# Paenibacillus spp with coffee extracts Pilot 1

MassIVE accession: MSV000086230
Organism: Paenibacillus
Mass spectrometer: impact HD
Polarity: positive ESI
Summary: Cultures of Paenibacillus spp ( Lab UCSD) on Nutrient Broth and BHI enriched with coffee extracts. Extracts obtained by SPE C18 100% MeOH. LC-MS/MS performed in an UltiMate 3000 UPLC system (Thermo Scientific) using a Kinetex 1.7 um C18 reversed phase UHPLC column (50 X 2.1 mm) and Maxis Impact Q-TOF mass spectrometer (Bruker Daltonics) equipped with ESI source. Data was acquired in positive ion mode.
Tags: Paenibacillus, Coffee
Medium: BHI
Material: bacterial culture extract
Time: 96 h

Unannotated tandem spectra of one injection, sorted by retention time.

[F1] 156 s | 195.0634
70.0214,5; 83.0191,6; 98.0208,6; 109.0040,9; 110.0351,24; 123.0087,19; 124.0770,6; 132.9255,11; 138.0347,100; 139.0373,6; 150.9391,10; 154.0437,9; 195.0627,25

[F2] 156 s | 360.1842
70.0211,30; 86.0559,7; 98.9378,4; 104.0160,24; 116.0349,4; 120.0470,9; 129.0693,6; 153.0741,5; 181.0716,6; 183.1242,8; 201.0814,8; 217.1123,7; 229.1339,100; 230.1376,11; 274.9565,6; 292.9702,8

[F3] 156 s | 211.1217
70.0211,73; 72.0005,10; 86.0561,32; 98.0218,41; 110.0338,6; 111.9914,6; 114.0562,30; 127.0524,7; 137.0401,8; 138.0961,61; 153.0361,16; 154.0443,100; 155.0508,9; 155.1247,15; 166.0956,9; 183.1243,28; 194.0925,6; 211.1209,37

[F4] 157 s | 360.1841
70.0207,37; 86.0561,6; 98.9369,10; 104.0161,21; 110.0353,11; 116.0356,6; 120.0473,15; 130.9702,5; 132.0693,4; 136.0456,4; 181.0699,6; 183.1232,8; 217.1117,11; 229.1340,100; 230.1363,6; 256.9457,6; 274.9561,6; 292.9696,16

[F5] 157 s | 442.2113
84.0029,28; 86.0556,48; 101.0333,24; 102.0173,26; 110.0351,91; 116.0358,41; 129.0695,60; 140.0394,35; 156.0481,31; 173.0651,100; 181.0348,36; 185.0655,27; 203.0784,77; 217.0592,74; 227.0430,34; 235.1004,42; 245.0585,53; 253.1103,32

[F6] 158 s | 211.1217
70.0213,100; 72.0009,23; 86.0561,14; 98.0217,59; 110.0315,12; 111.9903,6; 114.0565,48; 127.0540,10; 138.0959,95; 139.0983,8; 153.0374,14; 154.0438,87; 155.1235,9; 166.0949,21; 183.1228,39; 184.1258,7; 194.0940,6; 211.1214,65

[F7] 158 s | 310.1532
70.0205,31; 84.0399,26; 98.9372,62; 104.0159,35; 116.9513,21; 120.0456,25; 129.0693,33; 130.0534,26; 134.9649,11; 147.0818,56; 217.1126,50; 226.1333,16; 226.9918,9; 244.1462,100; 245.1116,12; 245.1498,14; 300.1587,10; 303.1075,18

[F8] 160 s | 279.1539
86.0557,13; 91.0144,4; 98.9377,7; 103.0163,13; 120.0463,100; 121.0498,7

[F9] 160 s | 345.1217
70.0214,81; 71.0254,9; 84.0405,12; 86.0552,23; 98.0212,12; 98.9383,8; 110.0353,26; 120.0453,6; 129.0703,13; 153.0735,7; 183.1234,19; 211.1211,6; 217.1147,7; 229.1331,100; 230.1372,51; 244.1436,9; 303.1051,8; 319.0816,9

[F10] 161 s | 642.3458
70.0217,14; 115.0518,22; 118.0500,14; 198.1007,15; 213.0661,8; 226.0974,100; 227.1025,13; 258.0894,8; 314.1555,8; 355.1488,45; 356.1550,10; 357.1644,18; 373.1587,8; 407.1397,17; 455.2083,22; 472.2340,93; 473.2397,22; 525.2593,7

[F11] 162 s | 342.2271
70.0209,28; 86.0567,16; 183.1236,10; 211.1224,5; 229.1339,100; 230.1379,10

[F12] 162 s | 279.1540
84.0402,6; 86.0558,16; 91.0149,9; 98.9375,19; 103.0172,15; 107.0132,14; 116.9513,9; 119.0151,5; 120.0464,100; 121.0500,6; 134.9644,5; 136.0440,21; 191.0599,7; 204.1150,5; 233.1110,4

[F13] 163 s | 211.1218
70.0209,100; 72.0009,20; 86.0562,13; 98.0219,76; 110.0264,9; 114.0560,43; 127.0553,10; 138.0961,86; 139.0994,9; 153.0366,21; 154.0446,71; 155.0476,6; 155.1247,12; 167.1266,7; 183.1230,39; 194.0946,8; 195.0677,24; 211.1211,60

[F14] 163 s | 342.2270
70.0210,44; 71.0244,4; 84.0400,4; 86.0560,20; 98.0222,4; 110.0350,13; 129.0694,4; 183.1243,25; 211.1199,5; 229.1344,100; 230.1376,6

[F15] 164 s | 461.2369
70.0213,20; 101.0332,4; 157.0686,51; 158.0708,6; 183.1226,5; 205.0773,18; 229.1339,100; 230.1370,15

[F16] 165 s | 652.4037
147.0464,13; 169.1065,18; 185.1399,8; 197.1048,11; 213.1378,13; 227.0823,4; 244.1099,100; 245.1129,14; 310.1986,14; 440.2443,9

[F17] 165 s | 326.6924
70.0211,42; 72.0372,22; 84.0041,6; 86.0561,32; 115.0509,6; 130.0170,42; 147.0465,79; 169.1068,58; 183.1231,13; 185.1398,56; 186.1429,4; 197.1045,15; 211.1211,11; 213.1374,28; 227.0819,28; 244.1104,100; 245.1131,10; 310.1976,9

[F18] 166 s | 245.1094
70.0211,19; 98.0220,9; 103.0166,9; 120.0463,58; 153.0359,16; 154.0444,100; 155.0469,5; 160.0837,4; 172.0849,20; 217.1113,7; 245.1088,6

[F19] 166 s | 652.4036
147.0457,12; 169.1065,11; 185.1390,7; 197.1053,12; 213.1380,14; 227.0817,6; 244.1099,100; 245.1120,11; 310.1976,14; 440.2439,8

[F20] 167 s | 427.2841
70.0213,27; 86.0549,13; 110.0344,9; 116.0353,5; 120.0466,7; 129.0684,11; 155.0515,8; 156.0470,4; 169.1066,33; 183.1235,18; 185.1399,17; 197.1044,11; 211.1221,18; 215.1170,100; 216.1200,8; 217.1118,6; 229.1320,6; 345.1201,5

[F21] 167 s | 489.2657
70.0208,19; 86.0555,14; 116.0356,12; 120.0466,21; 136.0441,41; 183.1227,21; 211.1210,17; 217.1138,6; 229.1359,9; 233.1082,46; 234.1121,7; 245.1093,100; 246.1131,14; 261.1050,24; 279.1145,13; 283.0602,7; 374.1931,6; 376.1775,8

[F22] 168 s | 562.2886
70.0207,7; 104.0153,12; 130.0531,6; 175.0809,11; 185.0662,21; 203.0792,11; 229.1339,100; 230.1374,14; 360.1825,7

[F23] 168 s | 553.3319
70.0208,12; 183.1221,8; 184.0829,9; 195.0533,9; 211.1214,10; 212.0806,31; 226.0963,7; 229.1345,100; 230.1356,13; 267.1186,7; 286.1587,7; 308.1476,6; 309.1317,14; 325.1739,16; 343.1860,10; 383.2184,10; 440.2430,16; 553.3305,19

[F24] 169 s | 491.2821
70.0212,13; 136.0438,49; 137.0477,5; 183.1239,5; 229.1339,100; 230.1369,12; 235.1244,15

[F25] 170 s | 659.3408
70.0214,6; 171.0856,6; 217.1116,25; 245.0945,100; 246.0981,13; 268.1481,8; 387.2310,4; 392.1714,7; 489.2289,13

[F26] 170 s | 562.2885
70.0216,8; 104.0151,11; 120.0476,6; 171.0492,8; 175.0821,11; 183.1228,7; 185.0672,29; 203.0783,11; 229.1331,100; 230.1368,13; 245.1074,9; 264.0831,10; 283.0597,11; 301.0709,17; 319.0819,26; 320.0834,6; 337.0504,10; 360.1821,10

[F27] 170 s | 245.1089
70.0211,13; 98.0218,27; 103.0168,10; 120.0465,91; 121.0498,4; 137.0394,4; 153.0363,13; 154.0444,100; 155.0472,6; 172.0850,16; 217.1113,6; 245.1088,7

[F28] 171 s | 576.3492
110.0353,37; 116.0359,14; 138.0351,8; 178.1080,20; 183.1237,67; 184.1269,10; 206.1057,6; 211.1217,71; 212.1248,10; 223.1342,100; 224.1366,13; 229.1341,11; 251.1314,76; 252.1349,11; 326.1940,32; 327.1981,6; 461.2806,11; 576.3473,11

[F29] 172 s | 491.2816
70.0207,5; 120.0463,16; 136.0441,7; 154.0446,7; 217.1124,8; 229.1342,12; 245.1092,100; 246.1125,14

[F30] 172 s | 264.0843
91.0151,19; 98.0228,14; 98.9366,15; 120.0460,73; 132.0496,23; 138.0257,35; 154.0443,34; 160.0236,49; 169.0299,100; 170.0326,24; 172.0843,24; 196.9873,14; 199.0395,65; 201.1157,14; 227.0552,26; 227.0966,17; 245.1096,27; 264.0835,36

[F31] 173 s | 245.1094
70.0213,17; 98.0217,31; 103.0169,14; 120.0464,100; 121.0500,6; 137.0389,4; 153.0366,14; 154.0445,96; 155.0471,6; 172.0853,16; 217.1118,6; 245.1085,6

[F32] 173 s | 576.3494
110.0352,41; 116.0357,13; 138.0345,8; 178.1079,24; 183.1237,65; 184.1273,10; 206.1062,7; 211.1218,72; 212.1248,8; 223.1341,100; 224.1372,14; 229.1342,13; 251.1315,79; 252.1348,12; 326.1943,32; 327.1971,6; 461.2803,11; 576.3486,11

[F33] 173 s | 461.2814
70.0212,28; 84.0405,11; 110.0352,100; 120.0482,11; 129.0709,14; 169.1048,14; 178.1068,28; 183.1256,13; 223.1337,81; 245.1080,15; 251.1315,32; 263.1201,41; 264.0860,22; 283.0648,10; 301.0694,16; 317.0449,11; 319.0842,41; 360.1791,19

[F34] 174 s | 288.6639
70.0209,18; 86.0557,8; 95.0221,4; 110.0354,100; 111.0377,7; 116.0357,30; 138.0340,7; 178.1082,44; 206.1062,5; 223.1343,50; 251.1314,26

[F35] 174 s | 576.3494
70.0217,6; 110.0352,41; 116.0359,17; 138.0349,8; 178.1081,27; 183.1235,72; 184.1276,10; 206.1064,6; 211.1214,71; 212.1252,11; 223.1339,100; 224.1375,16; 229.1347,12; 251.1312,73; 252.1343,12; 326.1941,27; 461.2822,10; 576.3495,11

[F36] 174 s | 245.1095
70.0208,22; 86.0562,11; 98.0218,22; 98.9386,7; 103.0161,12; 105.0326,4; 120.0463,100; 121.0492,7; 130.0333,5; 141.0691,4; 153.0371,13; 154.0444,93; 155.0486,6; 172.0866,19; 217.1132,6; 245.1120,7

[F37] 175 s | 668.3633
70.0202,7; 167.0552,9; 184.0816,6; 195.0533,11; 201.0995,11; 212.0808,52; 213.0854,6; 229.1032,5; 229.1342,100; 230.1357,12; 244.1082,11; 309.1310,11; 326.1579,10; 341.1691,7; 367.0862,6; 440.2435,33; 441.2435,6; 622.0244,7

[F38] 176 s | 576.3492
110.0352,52; 116.0354,15; 138.0344,8; 178.1081,24; 183.1237,74; 184.1272,8; 206.1066,6; 211.1217,70; 212.1242,10; 223.1340,100; 224.1369,16; 229.1335,15; 251.1320,73; 252.1346,12; 326.1951,27; 327.2002,5; 461.2816,9; 576.3481,10

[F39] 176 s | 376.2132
70.0210,27; 86.0558,14; 98.9373,5; 120.0463,70; 121.0505,5; 183.1224,5; 185.1379,5; 217.1110,12; 229.1335,100; 230.1371,7; 252.9517,5; 256.9470,4; 263.1230,7; 292.9698,5

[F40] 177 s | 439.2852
70.0209,17; 86.0561,15; 98.0215,5; 116.0356,19; 126.0210,4; 183.1237,100; 184.1273,12; 211.1213,79; 212.1255,9; 229.1343,17; 324.2136,9; 326.1951,8

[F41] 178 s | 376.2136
70.0212,31; 86.0558,7; 103.0170,4; 120.0465,77; 183.1246,10; 217.1112,16; 229.1339,100; 230.1372,10; 245.1083,5; 263.1217,23; 274.9593,4; 292.9702,5

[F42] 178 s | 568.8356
70.0212,6; 129.0688,7; 133.0285,5; 213.0654,16; 226.0982,21; 230.0927,100; 231.0958,11; 339.1909,14; 468.2410,24; 469.2418,6

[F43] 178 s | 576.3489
110.0351,25; 116.0357,20; 120.0455,6; 138.0350,11; 178.1068,17; 183.1234,65; 184.1267,8; 211.1213,68; 212.1250,9; 223.1341,100; 224.1380,17; 229.1342,10; 251.1318,76; 252.1350,13; 326.1945,28; 327.1971,5; 461.2815,9; 576.3497,12

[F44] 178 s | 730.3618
70.0209,9; 129.0695,10; 130.0536,5; 130.9684,8; 147.0830,8; 148.9816,5; 217.1119,35; 218.1150,5; 226.1331,18; 244.1469,100; 245.1071,6; 245.1498,16; 340.1202,20; 459.1982,4; 488.2815,13; 489.2852,6; 622.0284,14; 730.3619,76

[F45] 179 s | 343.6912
70.0210,58; 112.0511,30; 120.0467,10; 127.0534,13; 140.0505,7; 142.0665,9; 154.0684,9; 155.0519,23; 157.0798,16; 169.0811,51; 186.1102,24; 197.0790,38; 214.1078,100; 215.1102,8; 217.1115,17; 229.1338,46; 274.1382,6; 311.1683,19

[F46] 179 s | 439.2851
70.0211,15; 86.0558,14; 116.0355,18; 183.1235,100; 184.1264,10; 211.1214,76; 212.1246,9; 229.1344,15; 324.2146,8; 326.1943,7

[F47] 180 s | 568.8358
70.0207,11; 129.0698,11; 133.0285,7; 198.1002,6; 213.0641,13; 226.0974,29; 227.1015,5; 230.0930,100; 231.0772,84; 232.0787,8; 243.1175,5; 339.1902,22; 340.1953,5; 440.2408,6; 468.2393,40; 469.2440,11; 553.3337,6; 567.3109,6

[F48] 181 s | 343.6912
70.0212,66; 112.0513,36; 120.0460,12; 127.0532,15; 140.0507,6; 142.0661,7; 154.0684,10; 155.0526,27; 157.0796,20; 169.0812,59; 186.1102,24; 197.0792,45; 214.1076,100; 215.1101,10; 217.1116,16; 229.1339,44; 310.1847,5; 311.1689,18

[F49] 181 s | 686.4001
112.0511,3; 155.0530,3; 157.0795,4; 169.0816,6; 197.0798,7; 214.1074,2; 217.1087,2; 229.1345,12; 230.1370,2; 413.2225,5; 430.2525,2; 441.2197,3; 556.2872,4; 573.3143,9; 574.3167,4; 669.3718,14; 670.3763,5; 686.3995,100

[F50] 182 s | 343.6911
70.0211,67; 112.0512,32; 120.0465,9; 127.0527,12; 140.0504,7; 142.0662,7; 154.0685,10; 155.0521,24; 157.0800,16; 169.0810,56; 186.1098,29; 197.0792,35; 214.1077,100; 215.1098,11; 217.1119,15; 229.1335,37; 294.1390,7; 311.1685,18

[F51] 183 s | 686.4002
112.0512,4; 155.0526,4; 157.0791,4; 169.0816,6; 197.0781,9; 217.1107,2; 229.1343,12; 413.2225,6; 414.2288,2; 430.2449,4; 441.2188,3; 556.2886,4; 573.3130,9; 574.3178,5; 622.0309,4; 669.3703,13; 670.3724,6; 686.3994,100

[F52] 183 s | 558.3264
70.0212,14; 126.0210,9; 136.0440,18; 155.0533,10; 171.1221,9; 183.1224,9; 195.0875,7; 217.1114,15; 235.1241,10; 244.1463,12; 245.1104,9; 252.1168,5; 263.1210,100; 264.1256,20; 337.2126,15; 360.1819,85; 361.1848,20; 365.2070,10

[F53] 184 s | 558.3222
70.0210,12; 120.0475,8; 136.0437,50; 155.0523,9; 183.1238,11; 217.1109,38; 235.1241,37; 244.1455,25; 245.1098,18; 252.1159,11; 263.1214,69; 264.1265,11; 337.2109,26; 338.2144,8; 360.1806,100; 361.1841,17; 365.2072,21; 426.7422,7

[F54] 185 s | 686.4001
120.0469,8; 155.0516,5; 197.0789,6; 226.0974,9; 229.1342,15; 235.0970,5; 269.0886,6; 278.1341,7; 331.1475,11; 397.1540,7; 413.2208,5; 428.2055,19; 429.2073,5; 573.3127,16; 574.3184,5; 622.0317,8; 669.3762,11; 686.3990,100

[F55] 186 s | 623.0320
217.1120,23; 245.1094,13; 263.1214,8; 289.9291,8; 290.9132,6; 331.9417,14; 351.9498,12; 393.9615,27; 413.9687,16; 415.9653,17; 455.9819,23; 457.9779,8; 475.9882,29; 477.9847,40; 540.0037,100; 541.0062,10; 558.0131,34; 623.0312,91

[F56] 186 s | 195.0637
83.0194,6; 109.0046,4; 110.0352,25; 123.0089,16; 132.9249,5; 138.0347,100; 139.0381,11; 150.9387,6; 154.0446,9; 195.0629,30

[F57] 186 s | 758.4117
199.0838,9; 217.1118,18; 227.0818,29; 229.0977,7; 245.1095,14; 247.1103,7; 268.1483,11; 326.1606,5; 344.1702,100; 345.1731,21; 387.2307,5; 491.2450,7; 588.3013,29; 589.3013,13; 758.4089,4

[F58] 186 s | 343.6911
70.0212,54; 110.0339,7; 112.0510,22; 120.0462,23; 127.0529,11; 140.0507,8; 154.0688,11; 155.0528,20; 157.0804,18; 169.0815,51; 186.1103,21; 197.0782,47; 214.1072,100; 215.1089,10; 217.1114,16; 229.1348,38; 310.1819,8; 311.1686,18

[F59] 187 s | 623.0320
136.0439,8; 217.1118,30; 245.1093,21; 263.1211,14; 289.9287,8; 331.9415,15; 351.9488,12; 360.1806,9; 393.9619,26; 413.9689,17; 415.9653,14; 455.9814,21; 475.9879,25; 477.9841,40; 540.0031,100; 541.0059,11; 558.0141,33; 623.0308,90

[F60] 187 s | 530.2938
70.0212,8; 120.0466,6; 127.0535,29; 155.0524,42; 156.0556,4; 183.1238,4; 229.1340,100; 230.1368,13; 284.1235,7; 302.1357,5
